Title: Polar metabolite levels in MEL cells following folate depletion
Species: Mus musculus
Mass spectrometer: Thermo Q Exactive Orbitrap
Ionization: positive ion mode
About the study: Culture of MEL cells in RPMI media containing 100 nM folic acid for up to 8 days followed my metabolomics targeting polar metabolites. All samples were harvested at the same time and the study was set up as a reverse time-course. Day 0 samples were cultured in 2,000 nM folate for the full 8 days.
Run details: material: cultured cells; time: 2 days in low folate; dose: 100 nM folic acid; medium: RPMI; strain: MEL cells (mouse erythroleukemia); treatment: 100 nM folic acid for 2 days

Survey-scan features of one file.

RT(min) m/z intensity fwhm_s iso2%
1.67 702.506 2.0e6 13 -
1.67 81.505 2.0e6 9 -
1.67 770.567 1.8e6 14 -
1.67 87.511 1.5e6 16 -
1.67 78.279 1.0e6 7 -
1.67 690.506 9.8e5 19 -
1.67 819.608 8.4e5 14 -
1.70 746.605 3.1e7 23 13
1.70 704.521 2.3e7 16 -
1.70 718.573 2.2e7 17 13
1.70 678.505 8.8e6 14 10
1.70 773.623 6.1e6 23 22
1.70 744.553 5.3e6 16 -
1.70 771.607 4.5e6 16 -
1.70 776.579 2.9e6 13 -
1.70 813.618 1.9e6 16 -
1.70 755.540 1.7e6 14 -
1.70 797.623 1.6e6 16 26
1.70 728.521 1.6e6 14 -
1.70 800.614 1.5e6 17 -
1.70 743.577 1.3e6 16 -
1.70 774.561 8.8e5 14 -
1.72 773.587 4.6e6 16 25
1.72 676.489 1.8e6 16 -
1.72 690.542 1.8e6 16 -
1.72 716.521 1.6e6 14 -
1.72 693.561 1.5e6 17 -
1.72 748.576 1.5e6 14 -
1.72 701.557 1.2e6 17 -
1.72 650.438 1.1e6 14 -
1.72 444.308 1.0e6 11 -
1.75 399.250 2.8e6 13 -
1.75 437.402 1.3e6 16 -
1.75 462.415 1.1e6 16 -
1.75 434.383 1.1e6 14 -
1.75 393.285 3.4e7 11 3
1.75 376.259 6.1e6 12 4
1.77 421.317 1.8e7 14 4
1.77 408.368 3.7e6 16 5
1.77 449.348 3.7e6 13 6
1.77 703.573 2.8e6 24 -
1.77 391.341 1.7e6 15 -
1.77 813.682 9.9e5 61 -
1.79 436.399 4.6e6 20 -
1.79 811.665 1.3e6 29 -
1.79 599.318 8.3e5 16 -
1.82 299.161 1.5e6 7 -
1.84 583.324 8.5e5 19 -
1.86 228.149 8.8e5 10 -
1.89 522.355 1.4e7 16 -
1.89 524.371 7.0e6 17 -
1.89 508.376 3.2e6 17 -
1.89 510.392 1.4e6 19 -
1.89 520.339 1.3e6 16 -
1.89 288.289 1.2e6 16 -
1.89 84.507 1.1e6 23 -
1.89 480.308 1.1e6 17 -
1.89 480.344 1.0e6 16 -
1.91 544.339 1.2e6 16 -
1.96 496.339 2.6e7 18 5
1.96 468.308 3.0e6 14 -
1.96 272.131 2.5e6 7 6
1.96 217.107 1.5e6 9 -
1.96 251.185 1.2e6 7 -
1.96 482.324 1.1e6 16 -
1.96 454.292 1.0e6 18 -
1.96 482.360 7.9e6 17 5
1.96 494.324 4.4e6 16 -
1.98 230.211 3.9e6 10 -
1.98 163.133 9.4e5 9 -
1.98 287.125 9.4e5 6 -
2.01 275.269 1.5e6 9 -
2.03 216.196 8.8e5 12 -
2.06 432.280 1.0e6 9 -
2.08 244.190 5.0e6 9 -
2.08 226.180 3.0e6 9 -
2.08 146.117 1.3e6 9 -
2.08 180.102 1.1e6 9 -
2.08 289.248 4.2e6 7 -
2.10 300.289 2.5e6 22 -
2.10 286.164 2.3e6 7 -
2.10 388.254 1.8e6 7 1
2.13 344.227 2.9e6 6 4
2.13 193.143 9.6e5 7 -
2.15 135.102 1.8e6 6 -
2.15 164.074 9.7e5 7 -
2.15 272.258 9.0e5 15 -
2.18 300.201 1.1e7 4 7
2.18 283.175 3.0e6 6 -
2.18 328.232 1.9e6 6 -
2.18 278.196 1.8e6 6 -
2.18 243.099 1.1e6 4 -
2.20 239.149 3.0e7 6 1
2.20 256.175 1.7e7 3 1
2.20 284.206 8.9e6 3 2
2.20 192.159 2.2e6 10 -
2.20 176.074 9.0e5 6 -
2.22 284.197 1.7e6 9 -
2.25 196.097 9.5e5 13 -
2.32 195.123 1.6e7 16 1
